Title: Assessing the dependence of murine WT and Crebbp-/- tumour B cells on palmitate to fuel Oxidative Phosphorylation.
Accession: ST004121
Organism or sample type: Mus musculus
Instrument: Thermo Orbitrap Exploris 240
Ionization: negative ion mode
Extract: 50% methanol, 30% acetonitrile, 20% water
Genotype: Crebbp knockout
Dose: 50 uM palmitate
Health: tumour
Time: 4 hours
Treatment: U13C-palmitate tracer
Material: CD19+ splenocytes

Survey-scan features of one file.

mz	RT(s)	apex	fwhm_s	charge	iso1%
168.067	162	9.6e4	11	-	-
501.665	162	8.7e4	12	2	61
76.988	163	5.3e4	11	-	-
344.035	164	5.7e4	8	-	-
204.067	164	4.1e4	7	-	-
271.287	164	4.0e4	42	-	-
74.025	165	1.2e5	26	-	-
213.012	165	4.6e4	9	-	-
165.021	166	1.1e5	54	-	-
454.317	166	7.4e4	11	-	-
133.051	166	4.9e4	38	-	-
87.009	167	6.7e5	6	-	-
235.170	168	3.7e4	218	-	-
107.050	168	3.6e4	128	-	-
166.050	169	6.3e4	20	-	-
178.051	171	6.4e5	5	-	-
426.286	171	1.6e5	20	1	27
179.035	171	8.9e4	10	-	-
166.058	172	7.5e4	27	-	-
505.151	172	3.9e4	63	-	-
355.098	173	2.5e5	65	-	-
527.133	173	4.3e4	59	-	-
74.025	175	1.0e5	9	-	-
207.066	175	5.2e4	19	-	-
218.103	176	6.7e5	11	1	10
300.026	176	5.2e4	25	-	-
134.061	176	4.8e4	12	-	-
395.090	176	4.7e4	52	-	-
136.068	177	4.5e4	9	-	-
165.058	178	1.2e5	16	-	-
110.976	179	8.4e4	8	-	-
312.011	179	6.7e4	52	-	-
155.002	179	4.5e4	8	-	-
159.066	180	3.8e5	6	-	-
74.025	180	1.1e5	15	-	-
122.968	181	4.7e4	35	-	-
180.034	181	4.0e4	21	-	-
166.059	182	5.3e4	50	-	-
118.051	182	4.1e4	58	-	-
207.087	182	5.7e4	10	-	-
225.044	182	3.6e4	215	-	-
168.025	183	4.2e5	4	-	-
175.061	183	4.8e4	22	-	-
290.029	184	8.6e4	55	-	-
94.980	185	4.4e4	10	-	-
103.999	187	2.8e5	117	-	-
170.020	188	4.2e4	11	-	-
79.957	190	1.0e5	18	-	-
272.019	190	9.3e4	61	-	-
377.106	191	6.3e4	8	-	-
633.260	195	4.2e4	35	-	-
207.050	196	3.6e4	63	-	-
196.028	198	8.9e4	12	-	-
116.035	198	3.7e4	39	-	-
181.051	199	5.2e5	12	1	10
74.025	199	9.7e4	7	-	-
91.031	199	5.9e4	8	-	-
154.947	202	7.6e4	45	-	-
491.991	202	6.7e4	49	-	-
332.065	204	4.5e4	66	-	-
302.001	205	4.2e4	26	-	-
297.058	206	6.3e4	17	-	-
169.098	209	6.7e5	52	-	-
106.041	209	4.0e5	5	-	-
83.025	209	1.1e5	4	-	-
79.957	209	9.8e4	10	-	-
107.036	209	7.0e4	6	-	-
83.036	210	2.8e5	7	-	-
199.038	211	1.3e5	15	-	-
165.058	211	1.1e5	6	-	-
232.925	211	5.6e4	46	-	-
168.059	211	4.3e4	212	-	-
358.142	211	3.6e4	59	-	-
380.186	212	5.7e4	57	-	-
79.957	212	9.2e4	11	-	-
220.936	212	7.2e4	77	-	-
172.958	213	3.6e5	51	-	-
343.063	213	1.2e5	32	-	-
411.090	213	4.6e4	33	-	-
681.097	213	3.8e4	106	-	-
156.963	214	6.6e5	6	-	-
140.969	214	1.2e5	10	-	-
158.959	214	7.1e4	10	-	-
164.072	215	6.1e5	5	-	-
165.058	215	1.0e5	5	-	-
338.037	216	6.4e4	9	-	-
147.045	216	6.3e4	13	-	-
375.159	218	4.1e4	8	-	-
444.199	222	2.2e5	17	-	-
306.058	223	1.6e5	10	1	24
243.062	223	7.8e4	12	-	-
251.032	225	2.0e5	11	-	-
313.931	225	1.2e5	15	-	-
484.164	225	1.0e5	9	1	19
79.957	225	8.0e4	8	-	-
695.252	225	4.1e4	8	-	-
291.024	225	3.8e4	11	-	-
273.076	226	6.9e5	10	1	8
146.966	226	3.0e5	8	-	-
183.082	226	2.0e5	4	-	-
236.005	226	4.8e4	19	-	-
462.120	226	4.3e4	9	-	-
91.040	227	1.9e5	17	-	-
339.927	227	1.0e5	9	-	-
300.120	227	3.7e4	15	-	-
235.954	227	2.4e5	16	-	-
445.202	227	5.0e4	19	-	-
189.004	227	4.6e4	31	-	-
322.069	229	1.3e5	14	-	-
533.157	229	3.7e4	13	-	-
166.050	231	5.6e4	35	-	-
237.099	233	3.7e4	6	-	-
106.041	234	3.5e5	5	-	-
165.058	234	1.2e5	18	-	-
82.041	234	4.2e4	42	-	-
92.025	234	3.9e4	7	-	-
301.217	235	3.7e4	178	-	-
170.997	236	6.9e5	22	-	-
152.002	236	1.6e5	11	-	-
681.249	236	5.4e4	20	-	-
126.905	237	1.7e5	22	-	-
74.025	237	1.0e5	13	-	-
360.071	237	5.2e4	16	-	-
659.267	239	1.7e5	20	1	27
498.176	239	5.1e4	12	-	-
185.112	239	3.8e4	217	-	-
426.135	240	2.1e5	19	-	-
708.260	240	8.4e4	11	-	-
686.278	240	6.0e4	11	1	44
237.081	240	4.7e4	18	-	-
455.064	240	4.1e4	16	-	-
108.009	240	3.9e4	67	-	-
475.190	240	4.6e5	11	1	18
237.084	240	1.0e5	15	-	-
237.085	240	9.5e4	16	-	-
238.091	240	7.2e4	17	-	-
470.161	240	5.7e4	20	-	-
299.092	240	5.0e4	18	-	-
552.153	240	3.8e4	23	-	-
116.035	240	3.6e4	19	-	-
489.034	241	1.3e5	19	1	24
870.355	241	4.6e4	20	-	-
259.073	242	5.0e5	19	1	9
497.172	242	3.1e5	13	-	-
437.053	242	9.6e4	18	-	-
427.103	242	8.6e4	12	-	-
238.088	242	8.0e4	15	-	-
619.302	242	7.6e4	14	1	34
299.066	242	7.3e4	21	-	-
630.130	242	5.9e4	19	-	-
648.141	242	4.1e4	14	-	-
277.084	242	3.9e4	19	-	-
419.042	243	7.3e4	15	-	-
275.047	243	3.6e4	19	-	-
515.030	244	6.9e4	16	-	-
130.042	247	2.4e5	9	-	-
388.116	247	6.9e4	12	-	-
106.041	250	1.8e5	4	-	-
140.986	250	8.6e4	12	-	-
339.123	252	2.6e5	15	1	18
132.049	252	7.9e4	18	-	-
141.021	252	4.0e4	208	-	-
116.035	252	3.8e4	41	-	-
302.001	253	5.3e5	16	1	8
131.045	253	1.1e5	19	-	-
303.000	253	4.4e4	18	-	-
150.017	253	4.2e4	18	-	-
317.079	254	1.0e5	13	-	-
550.211	254	5.3e4	13	-	-
155.010	254	4.6e4	14	-	-
165.058	254	1.2e5	4	-	-
303.998	255	4.9e4	16	-	-
379.978	255	4.4e4	18	-	-
106.041	256	2.1e5	4	-	-
217.083	256	1.1e5	17	-	-
79.958	256	8.8e4	48	-	-
133.052	256	4.4e4	21	-	-
128.037	257	3.9e4	7	-	-
165.058	260	1.1e5	9	-	-
304.053	260	6.9e4	13	-	-
166.050	260	5.8e4	32	-	-
74.025	261	9.6e4	11	-	-
74.025	268	1.1e5	6	-	-
624.284	269	5.9e4	21	-	-
270.102	271	2.5e5	17	1	12
202.108	271	4.3e4	18	-	-
248.057	271	3.9e4	17	-	-
176.010	272	1.2e5	83	-	-
74.025	273	8.9e4	11	-	-
160.098	273	4.4e4	19	-	-
144.975	273	3.7e4	22	-	-
237.091	274	2.1e5	4	-	-
146.046	274	6.4e4	23	-	-
348.091	274	3.7e4	15	-	-
189.079	275	3.8e4	14	-	-
262.145	275	3.7e4	94	-	-
124.991	276	3.8e5	14	-	-
166.050	276	6.0e4	45	-	-
187.072	278	7.2e4	18	-	-
106.041	279	3.4e5	4	-	-
538.247	279	7.6e4	17	-	-
178.072	280	1.6e5	15	-	-
189.040	282	3.1e5	16	-	-
116.072	282	1.5e5	20	-	-
359.077	282	4.0e4	9	-	-
165.058	282	1.0e5	12	-	-
283.133	282	5.1e4	14	-	-
296.074	283	2.5e5	13	-	-
209.024	283	6.6e4	12	-	-
211.010	283	4.7e4	424	-	-
239.092	283	4.6e4	118	-	-
235.121	283	4.2e4	117	-	-
471.008	283	4.2e4	121	-	-
284.024	283	3.8e4	113	-	-
233.078	284	3.2e5	13	1	14
106.041	284	2.7e5	4	-	-
143.046	284	1.4e5	13	-	-
415.029	284	5.7e4	12	-	-
328.983	284	3.9e4	184	-	-
403.183	285	6.8e4	14	-	-
269.055	285	4.8e4	13	-	-
373.092	285	4.7e4	13	-	-
444.166	285	3.9e4	14	-	-
267.073	286	6.8e4	14	-	-
304.053	286	6.3e4	14	-	-
74.025	287	1.1e5	7	-	-
172.958	291	5.5e5	41	-	-
96.977	291	1.2e5	187	-	-
194.906	292	6.8e5	6	-	-
272.883	292	1.8e5	4	-	-
165.058	292	1.0e5	7	-	-
166.050	292	5.4e4	38	-	-
102.020	293	6.7e4	19	-	-
106.041	294	5.8e5	6	-	-
109.041	294	1.9e5	7	-	-
83.025	294	1.6e5	7	-	-
91.030	294	1.0e5	6	-	-
123.056	294	6.4e4	7	-	-
82.041	294	5.2e4	6	-	-
105.046	294	4.5e4	7	-	-
322.009	295	2.6e5	13	-	-
74.025	295	1.1e5	19	-	-
148.044	296	3.7e5	13	-	-
469.012	296	5.4e4	92	-	-
253.086	296	3.6e4	116	-	-
277.931	296	4.8e4	81	-	-
359.132	298	5.8e4	14	-	-
165.058	300	1.1e5	9	-	-
106.041	301	2.2e5	5	-	-
107.036	301	5.4e4	6	-	-
411.090	303	1.0e5	93	-	-
298.914	304	9.3e4	122	-	-
203.067	304	4.6e4	18	-	-
410.042	306	1.2e5	196	-	-
392.031	306	8.4e4	125	-	-
301.023	307	3.9e4	173	-	-
378.146	308	9.8e4	126	-	-
79.957	309	9.5e4	38	-	-
172.958	310	7.1e5	19	-	-
165.058	310	1.1e5	8	-	-
350.109	310	3.7e4	12	-	-
377.048	311	1.0e5	13	-	-
225.065	311	8.8e4	12	-	-
137.036	311	5.9e4	26	-	-
392.126	311	5.2e4	12	-	-
74.025	311	9.3e4	5	-	-
106.041	312	2.3e5	5	-	-
414.170	313	2.6e5	13	1	20
372.971	313	1.1e5	67	-	-
625.258	313	7.7e4	11	-	-
681.097	317	4.4e4	84	-	-
412.074	318	3.8e4	75	-	-
296.114	318	3.7e4	101	-	-
165.058	319	1.2e5	11	-	-
79.957	322	9.3e4	8	-	-
358.880	322	4.6e4	112	-	-
106.041	324	1.8e5	8	-	-
74.025	324	1.1e5	19	-	-
107.036	324	4.0e4	7	-	-
414.876	324	3.9e4	83	-	-
237.091	325	1.1e5	11	-	-
603.119	325	6.3e4	84	-	-
380.186	326	7.9e4	111	-	-
312.972	326	5.8e4	91	-	-
242.078	326	5.0e4	12	-	-
175.064	328	8.4e4	14	-	-
116.929	329	4.2e5	4	-	-
272.883	329	2.8e5	4	-	-
632.256	329	1.6e5	89	-	-
195.906	329	1.4e5	4	-	-
183.082	329	1.3e5	4	-	-
165.058	329	1.1e5	7	-	-
366.035	329	8.5e4	83	-	-
192.911	329	6.4e4	6	-	-
194.940	329	4.4e4	69	-	-
173.057	330	1.2e5	16	-	-
399.124	330	6.1e4	78	-	-
139.007	331	3.5e5	151	-	-
470.009	332	1.8e5	121	-	-
343.063	333	3.4e5	106	-	-
174.955	335	7.7e4	77	-	-
243.062	335	5.7e4	9	-	-
183.082	336	1.0e5	5	-	-
272.019	336	9.6e4	78	-	-
310.902	336	4.7e4	54	-	-
125.036	336	4.6e4	22	-	-
292.891	336	4.5e4	55	-	-
350.095	336	4.4e4	103	-	-
236.005	336	4.3e4	58	-	-
74.025	337	1.0e5	7	-	-
569.968	338	3.7e4	79	-	-
154.947	340	2.0e5	78	-	-
167.054	341	7.5e4	213	-	-
166.050	341	5.8e4	19	-	-
96.985	341	3.7e4	107	-	-
421.168	341	1.6e5	124	-	-
491.991	341	7.7e4	81	-	-
403.183	342	1.6e5	9	1	20
373.092	342	1.6e5	11	1	14
296.074	343	5.7e5	10	1	11
444.166	343	7.4e4	11	-	-
255.060	343	5.6e4	10	-	-
143.046	344	3.4e5	11	1	8
116.072	344	2.9e5	12	-	-
269.055	344	7.4e4	9	-	-
405.082	344	5.1e4	10	-	-
358.207	344	3.9e4	8	-	-
78.919	345	3.6e5	4	-	-
80.917	345	3.1e5	5	-	-
173.958	345	1.2e5	72	-	-
74.025	345	1.0e5	12	-	-
235.954	345	9.9e4	81	-	-
313.931	345	5.7e4	73	-	-
358.142	345	4.9e4	90	-	-
298.087	346	1.8e5	16	-	-
127.051	346	3.6e4	223	-	-
123.116	347	1.0e5	9	-	-
335.210	347	7.0e4	15	-	-
313.004	348	4.2e5	9	1	11
209.091	348	4.8e4	97	-	-
122.968	348	4.1e4	89	-	-
200.023	350	1.2e5	13	-	-
250.037	351	1.8e5	121	-	-
106.041	351	1.4e5	6	-	-
224.763	351	3.7e4	15	-	-
330.861	352	1.9e5	11	1	16
165.058	352	9.9e4	20	-	-
461.129	352	7.8e4	14	-	-
255.882	352	6.7e4	12	-	-
253.884	352	6.0e4	12	-	-
269.961	352	5.1e4	10	-	-
256.879	352	4.5e4	11	-	-
142.917	353	1.9e5	11	-	-
140.919	353	1.7e5	12	-	-
292.005	353	1.3e5	12	-	-
290.007	353	1.1e5	13	-	-
463.127	353	7.5e4	13	-	-
254.882	354	6.1e5	12	-	-
252.884	354	6.0e5	12	-	-
270.946	354	4.6e5	13	1	7
377.142	354	7.2e5	125	-	-
312.011	354	6.9e4	69	-	-
222.765	354	6.0e4	13	-	-
356.101	354	3.6e4	74	-	-
252.935	356	4.5e4	12	-	-
633.260	356	4.4e4	89	-	-
114.056	357	6.9e5	5	-	-
165.058	357	1.1e5	4	-	-
290.029	357	8.7e4	80	-	-
137.987	357	3.6e4	45	-	-
151.061	358	1.3e5	11	-	-
90.971	358	6.9e4	52	-	-
333.012	358	5.8e4	10	-	-
505.151	358	5.4e4	80	-	-
527.133	358	4.6e4	72	-	-
355.098	359	2.9e5	83	-	-
395.090	359	5.0e4	53	-	-
184.109	359	4.3e4	127	-	-
206.047	360	5.3e5	126	-	-
254.015	360	1.4e5	50	-	-
379.138	360	6.7e4	123	-	-
118.051	361	6.8e4	58	-	-
282.995	361	4.9e4	270	-	-
654.238	361	3.9e4	80	-	-
288.021	362	2.1e5	9	-	-
251.101	362	3.8e4	7	-	-
325.144	363	1.6e5	11	1	20
165.058	363	1.0e5	31	-	-
288.058	363	7.6e4	123	-	-
117.066	363	6.2e4	9	-	-
308.057	363	5.1e4	60	-	-
343.092	363	4.1e4	7	-	-
207.050	363	3.7e4	94	-	-
106.041	364	3.0e5	7	-	-
91.030	364	5.8e4	17	-	-
303.100	364	5.6e4	9	-	-
118.070	365	5.3e4	8	-	-
166.057	366	8.7e4	9	-	-
166.059	366	6.7e4	92	-	-
166.061	366	3.9e4	16	-	-
